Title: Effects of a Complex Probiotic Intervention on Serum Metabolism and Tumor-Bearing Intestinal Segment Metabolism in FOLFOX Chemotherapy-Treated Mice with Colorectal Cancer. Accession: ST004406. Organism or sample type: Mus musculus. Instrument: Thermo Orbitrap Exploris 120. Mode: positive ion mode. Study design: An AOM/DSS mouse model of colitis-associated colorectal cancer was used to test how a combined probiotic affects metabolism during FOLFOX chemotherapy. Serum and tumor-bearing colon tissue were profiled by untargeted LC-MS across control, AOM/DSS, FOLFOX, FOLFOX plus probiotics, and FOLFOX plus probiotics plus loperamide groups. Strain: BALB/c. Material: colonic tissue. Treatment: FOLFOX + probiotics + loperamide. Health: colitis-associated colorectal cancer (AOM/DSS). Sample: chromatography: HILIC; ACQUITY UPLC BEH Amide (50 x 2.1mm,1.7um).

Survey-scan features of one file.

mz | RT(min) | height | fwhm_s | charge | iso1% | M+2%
103.123 | 2.49 | 2.0e5 | 7 | - | - | -
159.113 | 2.49 | 1.9e5 | 11 | - | - | -
420.090 | 2.49 | 1.7e5 | 6 | - | - | -
219.134 | 2.50 | 1.7e6 | 9 | 1 | 11 | -
567.190 | 2.50 | 1.1e6 | 3 | - | - | -
589.172 | 2.50 | 9.4e5 | 3 | - | - | -
573.303 | 2.50 | 8.7e5 | 3 | - | - | -
379.063 | 2.50 | 7.8e5 | 4 | - | - | -
192.101 | 2.50 | 6.2e5 | 4 | - | - | -
274.212 | 2.50 | 6.1e5 | 5 | - | - | -
320.175 | 2.50 | 4.8e5 | 3 | - | - | -
391.058 | 2.50 | 4.2e5 | 5 | - | - | -
153.054 | 2.50 | 3.1e5 | 4 | - | - | -
228.026 | 2.50 | 2.1e5 | 7 | - | - | -
410.190 | 2.50 | 1.8e5 | 3 | - | - | -
85.028 | 2.51 | 1.6e6 | 3 | - | - | -
347.107 | 2.51 | 5.3e5 | 3 | - | - | -
215.139 | 2.51 | 4.2e5 | 5 | - | - | -
360.177 | 2.51 | 3.8e5 | 3 | - | - | -
288.070 | 2.51 | 2.8e5 | 7 | - | - | -
782.568 | 2.51 | 2.7e5 | 4 | - | - | -
319.152 | 2.51 | 2.5e5 | 5 | - | - | -
526.431 | 2.51 | 2.4e5 | 17 | - | - | -
225.030 | 2.51 | 1.9e5 | 5 | - | - | -
703.574 | 2.51 | 1.8e5 | 5 | - | - | -
198.124 | 2.51 | 1.6e5 | 10 | - | - | -
294.144 | 2.52 | 1.8e6 | 3 | - | - | -
270.110 | 2.52 | 1.5e6 | 3 | - | - | -
255.119 | 2.52 | 1.4e6 | 4 | - | - | -
342.169 | 2.52 | 1.3e6 | 3 | - | - | -
198.974 | 2.52 | 9.6e5 | 3 | - | - | -
335.128 | 2.52 | 9.2e5 | 3 | - | - | -
214.092 | 2.52 | 7.3e5 | 5 | - | - | -
326.193 | 2.52 | 6.9e5 | 3 | - | - | -
133.099 | 2.52 | 6.7e5 | 4 | - | - | -
71.049 | 2.52 | 6.6e5 | 3 | - | - | -
214.949 | 2.52 | 6.0e5 | 3 | - | - | -
332.101 | 2.52 | 5.9e5 | 3 | - | - | -
416.260 | 2.52 | 4.7e5 | 3 | - | - | -
252.102 | 2.52 | 4.6e5 | 4 | - | - | -
314.207 | 2.52 | 4.4e5 | 4 | - | - | -
170.060 | 2.52 | 4.1e5 | 3 | - | - | -
271.097 | 2.52 | 4.0e5 | 3 | - | - | -
316.127 | 2.52 | 4.0e5 | 3 | - | - | -
379.171 | 2.52 | 3.7e5 | 3 | - | - | -
450.244 | 2.52 | 3.6e5 | 3 | - | - | -
71.050 | 2.52 | 3.5e5 | 3 | - | - | -
191.081 | 2.52 | 3.5e5 | 7 | - | - | -
376.154 | 2.52 | 3.3e5 | 3 | - | - | -
349.100 | 2.52 | 3.1e5 | 3 | - | - | -
195.063 | 2.52 | 3.0e5 | 3 | - | - | -
236.124 | 2.52 | 2.9e5 | 5 | - | - | -
293.079 | 2.52 | 2.9e5 | 5 | - | - | -
279.049 | 2.52 | 2.9e5 | 4 | - | - | -
337.141 | 2.52 | 2.9e5 | 5 | - | - | -
426.029 | 2.52 | 2.6e5 | 3 | - | - | -
266.088 | 2.52 | 2.5e5 | 7 | - | - | -
295.097 | 2.52 | 2.3e5 | 14 | - | - | -
258.093 | 2.52 | 2.3e5 | 11 | - | - | -
102.093 | 2.52 | 1.9e5 | 3 | - | - | -
810.599 | 2.52 | 1.7e5 | 5 | - | - | -
357.109 | 2.52 | 1.6e5 | 3 | - | - | -
192.065 | 2.53 | 2.4e6 | 3 | 1 | 10 | -
223.108 | 2.53 | 1.5e6 | 3 | - | - | -
290.196 | 2.53 | 1.5e6 | 3 | - | - | -
175.119 | 2.53 | 1.3e6 | 7 | - | - | -
264.126 | 2.53 | 1.2e6 | 3 | - | - | -
320.127 | 2.53 | 9.3e5 | 2 | - | - | -
174.055 | 2.53 | 9.0e5 | 3 | - | - | -
146.060 | 2.53 | 8.2e5 | 3 | - | - | -
345.187 | 2.53 | 8.1e5 | 3 | - | - | -
446.203 | 2.53 | 7.5e5 | 3 | - | - | -
304.044 | 2.53 | 7.4e5 | 6 | - | - | -
231.091 | 2.53 | 6.8e5 | 5 | - | - | -
258.054 | 2.53 | 5.8e5 | 7 | - | - | -
176.065 | 2.53 | 4.9e5 | 4 | - | - | -
221.094 | 2.53 | 4.5e5 | 4 | - | - | -
760.584 | 2.53 | 3.6e5 | 5 | 1 | 50 | -
159.092 | 2.53 | 3.0e5 | 3 | - | - | -
361.164 | 2.53 | 2.9e5 | 2 | - | - | -
384.395 | 2.53 | 2.6e5 | 3 | - | - | -
297.062 | 2.53 | 2.4e5 | 5 | - | - | -
758.569 | 2.53 | 2.4e5 | 5 | - | - | -
786.600 | 2.53 | 2.4e5 | 4 | - | - | -
94.065 | 2.53 | 2.3e5 | 3 | - | - | -
329.211 | 2.53 | 2.3e5 | 3 | - | - | -
398.203 | 2.53 | 2.1e5 | 4 | - | - | -
236.132 | 2.53 | 2.0e5 | 3 | - | - | -
540.446 | 2.53 | 1.9e5 | 8 | - | - | -
128.095 | 2.53 | 1.7e5 | 7 | - | - | -
198.160 | 2.53 | 1.6e5 | 7 | - | - | -
142.134 | 2.54 | 9.4e5 | 3 | - | - | -
74.071 | 2.54 | 8.9e5 | 12 | - | - | -
207.079 | 2.54 | 4.3e5 | 3 | - | - | -
182.081 | 2.54 | 3.6e5 | 2 | - | - | -
230.070 | 2.54 | 3.4e5 | 5 | - | - | -
125.107 | 2.54 | 3.3e5 | 3 | - | - | -
313.036 | 2.54 | 3.3e5 | 6 | - | - | -
241.093 | 2.54 | 2.8e5 | 7 | - | - | -
159.028 | 2.54 | 2.8e5 | 7 | - | - | -
203.150 | 2.54 | 2.8e5 | 4 | - | - | -
144.113 | 2.54 | 2.8e5 | 11 | - | - | -
237.160 | 2.54 | 2.7e5 | 3 | - | - | -
277.101 | 2.54 | 2.4e5 | 11 | - | - | -
259.104 | 2.54 | 2.1e5 | 7 | - | - | -
202.107 | 2.55 | 6.1e5 | 3 | - | - | -
296.053 | 2.55 | 1.8e5 | 3 | - | - | -
191.150 | 2.56 | 1.6e6 | 3 | - | - | -
275.244 | 2.56 | 1.2e6 | 2 | - | - | -
117.048 | 2.56 | 2.9e5 | 3 | - | - | -
292.198 | 2.56 | 2.0e5 | 3 | - | - | -
144.102 | 2.57 | 2.6e6 | 3 | - | - | -
352.244 | 2.57 | 2.6e6 | 2 | - | - | -
266.203 | 2.57 | 1.1e6 | 2 | - | - | -
280.129 | 2.57 | 6.3e5 | 5 | - | - | -
241.103 | 2.57 | 5.7e5 | 3 | - | - | -
202.155 | 2.57 | 4.9e5 | 3 | - | - | -
261.192 | 2.57 | 3.4e5 | 3 | - | - | -
298.057 | 2.57 | 2.4e5 | 3 | - | - | -
219.029 | 2.57 | 1.6e5 | 3 | - | - | -
200.077 | 2.59 | 2.3e6 | 3 | - | - | -
317.155 | 2.59 | 8.0e5 | 3 | - | - | -
333.133 | 2.59 | 6.5e5 | 3 | - | - | -
336.107 | 2.59 | 4.4e5 | 3 | - | - | -
130.086 | 2.59 | 3.8e5 | 3 | - | - | -
475.177 | 2.59 | 3.6e5 | 3 | - | - | -
202.074 | 2.59 | 3.3e5 | 3 | - | - | -
218.087 | 2.59 | 3.1e5 | 3 | - | - | -
230.242 | 2.60 | 2.1e6 | 3 | - | - | -
222.183 | 2.60 | 8.5e5 | 3 | - | - | -
247.201 | 2.60 | 7.9e5 | 3 | - | - | -
230.138 | 2.61 | 5.4e5 | 7 | - | - | -
229.155 | 2.62 | 9.0e5 | 5 | - | - | -
306.111 | 2.62 | 1.7e5 | 3 | - | - | -
394.114 | 2.63 | 9.1e5 | 3 | - | - | -
243.183 | 2.63 | 7.1e5 | 5 | - | - | -
214.092 | 2.63 | 4.7e5 | 6 | - | - | -
240.109 | 2.63 | 4.3e5 | 3 | - | - | -
411.050 | 2.63 | 4.2e5 | 3 | - | - | -
342.170 | 2.63 | 4.1e5 | 3 | - | - | -
378.137 | 2.63 | 3.6e5 | 3 | - | - | -
427.023 | 2.63 | 3.3e5 | 3 | - | - | -
347.997 | 2.63 | 2.6e5 | 4 | - | - | -
345.187 | 2.63 | 2.4e5 | 3 | - | - | -
256.121 | 2.63 | 2.1e5 | 3 | - | - | -
416.095 | 2.63 | 1.9e5 | 3 | - | - | -
512.168 | 2.63 | 1.8e5 | 3 | - | - | -
184.059 | 2.63 | 1.7e5 | 4 | - | - | -
230.070 | 2.63 | 1.7e5 | 3 | - | - | -
205.044 | 2.64 | 9.1e5 | 5 | - | - | -
221.018 | 2.64 | 7.5e5 | 4 | - | - | -
307.122 | 2.64 | 2.2e5 | 7 | - | - | -
280.075 | 2.64 | 1.9e5 | 3 | - | - | -
262.091 | 2.64 | 1.6e5 | 2 | - | - | -
104.098 | 2.65 | 1.2e6 | 4 | - | - | -
104.116 | 2.65 | 1.0e6 | 3 | - | - | -
236.074 | 2.65 | 6.7e5 | 5 | - | - | -
166.036 | 2.65 | 1.7e5 | 4 | - | - | -
178.086 | 2.65 | 1.7e5 | 3 | - | - | -
294.145 | 2.66 | 2.5e5 | 3 | - | - | -
252.048 | 2.66 | 1.9e5 | 4 | - | - | -
148.114 | 2.68 | 1.3e6 | 13 | - | - | -
328.152 | 2.68 | 6.6e5 | 3 | - | - | -
72.081 | 2.68 | 5.3e5 | 2 | - | - | -
147.117 | 2.68 | 2.9e5 | 12 | - | - | -
386.083 | 2.68 | 1.6e5 | 4 | - | - | -
179.005 | 2.69 | 1.7e6 | 3 | - | - | -
247.111 | 2.69 | 5.3e5 | 3 | - | - | -
158.067 | 2.69 | 3.7e5 | 7 | - | - | -
262.981 | 2.69 | 2.3e5 | 7 | - | - | -
116.107 | 2.69 | 1.8e5 | 5 | - | - | -
277.089 | 2.69 | 1.7e5 | 3 | - | - | -
318.077 | 2.69 | 1.7e5 | 3 | - | - | -
260.197 | 2.70 | 2.7e5 | 5 | - | - | -
72.081 | 2.71 | 2.5e6 | 7 | 1 | 6 | -
89.034 | 2.71 | 1.5e6 | 8 | - | - | -
239.103 | 2.71 | 1.4e6 | 3 | - | - | -
180.049 | 2.71 | 2.6e5 | 6 | - | - | -
191.081 | 2.71 | 2.3e5 | 7 | - | - | -
76.076 | 2.71 | 1.9e5 | 5 | - | - | -
189.134 | 2.72 | 2.7e6 | 5 | 1 | 6 | -
232.049 | 2.72 | 2.2e6 | 4 | 1 | 17 | 19
104.053 | 2.72 | 2.0e6 | 4 | - | - | -
254.031 | 2.72 | 1.4e6 | 4 | 1 | 15 | 13
321.079 | 2.72 | 8.9e5 | 3 | - | - | -
184.003 | 2.72 | 8.7e5 | 10 | - | - | -
337.056 | 2.72 | 8.5e5 | 3 | - | - | -
248.026 | 2.72 | 8.3e5 | 3 | - | - | -
83.060 | 2.72 | 6.7e5 | 5 | - | - | -
230.139 | 2.72 | 6.4e5 | 3 | - | - | -
229.032 | 2.72 | 6.1e5 | 3 | - | - | -
199.999 | 2.72 | 5.9e5 | 13 | - | - | -
359.037 | 2.72 | 5.8e5 | 3 | - | - | -
322.055 | 2.72 | 5.8e5 | 8 | - | - | -
343.060 | 2.72 | 5.5e5 | 3 | 1 | 20 | -
176.139 | 2.72 | 5.2e5 | 8 | - | - | -
470.129 | 2.72 | 5.1e5 | 2 | - | - | -
194.022 | 2.72 | 4.7e5 | 3 | - | - | -
199.101 | 2.72 | 4.1e5 | 8 | - | - | -
307.044 | 2.72 | 3.7e5 | 5 | - | - | -
